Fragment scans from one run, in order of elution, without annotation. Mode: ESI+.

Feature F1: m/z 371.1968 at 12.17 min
[83.0341,7], [101.0243,6], [159.0008,43], [164.9802,6], [211.0313,5], [215.0672,100], [259.1565,10], [315.1681,6], [329.0273,11], [353.2733,4], [355.1163,5]

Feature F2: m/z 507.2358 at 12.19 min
[99.0487,15], [104.1066,63], [133.0845,17], [146.9819,17], [155.0104,24], [184.0719,85], [195.0023,35], [269.2295,18], [278.1247,17], [297.1239,100], [312.1378,15], [362.9080,15], [439.9274,16], [483.9420,17]

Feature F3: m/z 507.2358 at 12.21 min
[122.1038,13], [195.0760,16], [421.3354,35], [427.3901,13], [445.4564,14], [447.2840,13], [449.1949,12], [450.2505,17], [454.4568,36], [458.9652,13], [463.2026,100], [489.4635,34], [490.4534,41], [491.3013,21]

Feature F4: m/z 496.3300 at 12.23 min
[104.0909,6], [184.0137,21], [185.0136,9], [186.0096,6], [476.3497,4], [477.3651,25], [478.3891,100]

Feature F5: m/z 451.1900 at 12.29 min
[117.0094,100], [118.0128,32], [119.0134,16], [147.0198,50], [148.0229,18], [149.0348,13], [165.0305,29], [179.0462,13], [243.0166,73], [244.0203,61], [245.0214,83], [363.0996,16], [419.1627,57], [451.1904,30]

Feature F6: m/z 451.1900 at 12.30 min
[146.9792,11], [147.9334,5], [242.9556,100], [243.9580,77], [244.9750,93], [314.2224,5], [417.1630,5], [418.1664,12], [419.1513,60]

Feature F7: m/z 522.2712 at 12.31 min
[104.1063,5], [184.0723,100], [185.0758,20], [186.0757,10], [337.2740,5]

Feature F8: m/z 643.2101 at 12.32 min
[102.0671,9], [116.9673,6], [124.0799,5], [133.0853,34], [177.1114,12], [195.0348,65], [295.0869,10], [313.0972,6], [373.0744,20], [511.1059,9], [513.1032,100], [547.2140,23], [565.2237,7], [643.2039,6]

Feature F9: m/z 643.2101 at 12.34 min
[195.0024,26], [373.0691,7], [513.2582,12], [547.2729,11], [570.8253,6], [576.3038,100], [577.1992,11], [599.3265,15], [625.3450,9]

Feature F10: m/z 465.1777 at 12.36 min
[331.1114,5], [387.1656,76], [409.1150,36], [433.1176,100], [433.7396,6]

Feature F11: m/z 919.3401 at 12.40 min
[317.1907,10], [393.2253,7], [461.2358,6], [471.2266,100], [598.0489,7], [688.6727,6], [715.4066,7], [757.6396,10], [821.4341,5], [841.0497,5], [851.1555,5], [887.1051,16], [900.5638,5], [901.7378,12]

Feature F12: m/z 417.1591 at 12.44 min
[146.9892,5], [215.1039,9], [223.0629,8], [228.9611,8], [279.0882,24], [305.0113,16], [335.2199,4], [361.1320,100], [387.1518,8]

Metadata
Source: Mus musculus
Instrument: LTQ Orbitrap Velos
Study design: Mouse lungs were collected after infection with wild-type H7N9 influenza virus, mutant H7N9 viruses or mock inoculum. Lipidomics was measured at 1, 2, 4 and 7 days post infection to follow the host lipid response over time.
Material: lung
Time: 2 days
Method: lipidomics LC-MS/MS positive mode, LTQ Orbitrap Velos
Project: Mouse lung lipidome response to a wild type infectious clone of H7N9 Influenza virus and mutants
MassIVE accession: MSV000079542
